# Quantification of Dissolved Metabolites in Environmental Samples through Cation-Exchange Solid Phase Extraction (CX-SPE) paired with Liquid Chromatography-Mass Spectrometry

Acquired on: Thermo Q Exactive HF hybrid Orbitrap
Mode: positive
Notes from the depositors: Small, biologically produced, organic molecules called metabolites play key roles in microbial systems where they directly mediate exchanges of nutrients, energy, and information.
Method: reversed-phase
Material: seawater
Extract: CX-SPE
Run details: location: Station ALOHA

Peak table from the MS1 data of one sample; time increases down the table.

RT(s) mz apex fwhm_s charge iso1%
248 235.154 1.0e5 6 - -
249 102.533 1.3e5 4 - -
249 481.263 5.4e5 4 - -
249 459.281 2.4e5 3 1 29
249 504.338 2.1e5 4 1 31
250 225.160 1.1e5 3 - -
250 178.050 8.9e4 3 - -
250 300.160 8.4e4 3 - -
250 264.196 1.8e5 5 1 23
250 482.266 1.2e5 4 - -
251 204.102 1.4e5 4 - -
251 316.191 1.8e5 4 - -
252 188.563 3.1e5 2 - -
252 169.122 1.6e5 18 - -
252 196.133 9.9e4 6 - -
252 184.043 1.2e5 4 - -
253 206.118 4.6e5 4 1 14
253 490.286 2.2e5 3 1 25
253 151.112 1.6e5 17 - -
253 168.066 1.0e5 3 - -
254 150.055 1.9e5 4 - -
254 177.091 1.3e5 7 - -
254 130.123 3.9e5 4 - -
254 188.564 3.2e5 2 - -
254 177.055 2.5e5 6 - -
254 467.106 1.1e5 3 - -
254 252.066 9.1e4 3 - -
254 173.060 8.6e4 4 - -
254 252.080 3.5e5 3 2 23
254 231.567 2.9e5 3 - -
254 382.150 1.9e5 3 - -
254 405.135 1.2e5 3 - -
255 153.055 3.7e5 4 1 11
256 222.149 8.8e4 6 - -
256 107.086 1.6e5 17 - -
256 145.065 9.5e4 12 - -
257 149.060 2.5e5 4 - -
257 314.175 1.9e5 5 1 21
257 280.191 1.7e5 4 1 18
257 266.175 9.2e4 6 - -
257 187.144 1.5e5 4 - -
258 316.064 3.0e5 3 1 18
259 200.071 8.8e4 4 - -
259 183.102 1.2e5 6 - -
260 205.084 8.8e4 4 - -
260 200.128 8.2e4 4 - -
260 123.965 3.6e5 4 - -
260 145.979 8.3e4 3 - -
261 103.956 3.6e5 4 - -
261 105.954 1.5e5 4 - -
261 188.564 3.5e5 4 - -
262 169.134 2.1e5 3 - -
262 124.112 1.6e5 4 - -
262 155.107 1.2e5 4 - -
262 205.097 3.8e5 3 1 10
262 207.088 2.3e5 3 - -
262 409.005 9.6e4 3 - -
263 206.082 1.7e5 3 - -
263 230.118 1.2e5 5 - -
264 167.070 1.8e5 4 - -
264 224.128 2.1e5 5 - -
266 273.181 4.5e5 3 1 13
267 192.102 8.3e4 7 - -
267 168.138 3.6e5 13 - -
268 159.117 1.1e5 4 - -
268 177.127 5.6e5 4 1 11
268 188.563 3.8e5 6 - -
269 206.118 5.2e5 4 1 15
269 313.141 2.1e5 4 - -
269 110.060 2.5e5 7 - -
269 165.091 1.1e5 5 - -
270 125.096 8.6e4 8 - -
271 231.141 1.3e5 8 - -
271 280.191 1.2e5 8 - -
271 503.307 1.1e5 4 - -
271 548.365 9.5e4 4 1 32
271 195.101 8.1e4 2 - -
272 177.055 3.8e5 5 1 11
272 144.138 3.4e5 5 - -
272 525.289 2.5e5 4 1 21
272 266.054 1.0e5 3 - -
273 314.139 8.2e4 4 - -
273 109.102 2.4e5 5 - -
273 154.123 1.1e5 5 - -
273 111.021 4.0e5 95 - -
273 111.985 8.2e4 198 - -
274 199.988 4.7e5 262 1 6
274 146.060 2.3e5 4 1 13
274 155.107 1.8e5 4 - -
274 169.977 1.8e5 250 - -
274 135.102 8.2e4 5 - -
274 236.222 3.3e5 5 - -
274 227.983 9.2e4 155 - -
275 213.146 2.1e5 5 1 16
275 534.313 2.0e5 3 1 25
275 314.085 1.6e5 3 - -
276 278.212 2.1e5 4 1 18
276 222.149 1.1e5 4 - -
276 274.180 2.3e5 4 1 23
277 230.085 2.4e5 4 - -
277 275.143 1.4e5 3 - -
277 216.102 3.0e5 3 1 14
277 340.260 5.4e5 3 1 17
277 264.196 1.0e5 6 - -
278 188.564 3.8e5 6 - -
278 328.101 1.4e5 3 1 28
278 385.318 1.2e5 3 - -
278 184.133 4.0e5 4 1 12
278 197.063 1.7e5 4 - -
279 187.144 1.5e5 3 - -
279 157.122 1.3e5 3 - -
279 288.160 1.1e5 18 - -
280 139.112 1.3e5 4 - -
280 246.149 1.1e5 5 - -
281 180.102 2.0e5 4 - -
281 244.100 3.5e5 3 1 12
281 306.116 1.2e5 3 - -
281 182.129 1.1e5 4 - -
281 161.060 3.4e5 3 1 10
282 210.059 1.7e5 7 - -
282 179.070 8.4e4 4 - -
282 298.144 2.5e5 4 1 19
282 150.091 1.2e5 8 - -
282 170.154 9.4e4 12 - -
283 197.117 2.1e5 3 - -
283 195.102 9.9e4 2 - -
283 134.071 2.4e5 3 - -
283 269.092 8.5e4 3 - -
283 147.044 1.1e5 4 - -
284 149.060 1.7e5 5 - -
284 350.083 1.2e5 3 - -
284 191.070 9.8e4 3 - -
284 138.055 8.7e4 17 - -
284 121.029 1.4e5 3 - -
284 173.117 8.8e4 3 - -
285 287.197 5.5e5 3 1 15
285 109.102 2.0e5 5 - -
285 155.107 1.4e5 7 - -
285 344.244 1.2e5 3 - -
285 294.207 1.0e5 4 - -
286 324.254 1.5e5 3 1 19
286 148.076 3.1e5 5 - -
286 166.080 1.3e5 3 - -
287 165.055 1.0e5 5 - -
287 152.036 8.9e4 164 - -
288 564.360 2.6e5 3 1 29
288 194.154 2.4e5 12 1 13
288 162.091 1.3e5 8 - -
288 569.315 9.7e4 3 - -
288 143.073 1.5e5 4 - -
288 198.149 9.0e4 5 - -
289 216.159 2.6e5 4 1 13
289 157.122 1.0e5 4 - -
289 161.060 2.5e5 4 - -
289 242.118 8.2e4 5 - -
289 107.086 3.2e5 14 - -
289 134.071 1.6e5 3 - -
290 342.080 3.6e5 3 1 21
290 286.942 1.1e5 62 - -
290 266.175 1.0e5 5 - -
290 234.149 9.8e4 7 - -
290 330.080 8.1e4 2 - -
290 250.180 4.9e5 5 1 18
290 350.082 2.1e5 3 - -
290 138.995 9.0e4 65 - -
290 163.075 3.1e5 6 1 11
290 153.091 3.0e5 4 1 12
290 206.081 1.6e5 4 - -
290 191.104 1.2e5 9 - -
291 123.117 1.8e5 16 - -
291 147.044 9.9e4 4 - -
292 145.065 1.0e5 7 - -
292 134.090 4.5e5 1 - -
292 578.339 1.6e5 2 - -
292 188.563 4.0e5 3 - -
293 139.112 1.1e5 9 - -
293 226.180 2.8e5 5 1 14
293 307.088 8.8e4 4 - -
294 139.547 3.5e5 4 - -
294 172.071 3.2e5 4 2 23
294 183.115 1.7e5 3 - -
294 130.541 1.5e5 4 - -
294 148.552 1.4e5 3 - -
294 143.066 1.4e5 4 - -
294 266.061 1.0e5 4 - -
294 152.071 1.0e5 3 - -
294 340.260 9.6e4 3 - -
294 390.034 9.2e4 5 - -
295 301.102 3.2e5 4 - -
295 440.171 2.4e5 3 1 33
295 150.552 2.4e5 4 1 18
295 220.589 2.2e5 3 2 39
295 317.075 1.9e5 3 - -
295 296.052 1.8e5 4 - -
295 342.129 1.5e5 4 - -
295 292.092 1.2e5 4 - -
295 226.160 9.9e4 4 - -
295 333.119 9.3e4 3 - -
295 314.175 9.2e4 9 - -
295 153.051 8.2e4 4 - -
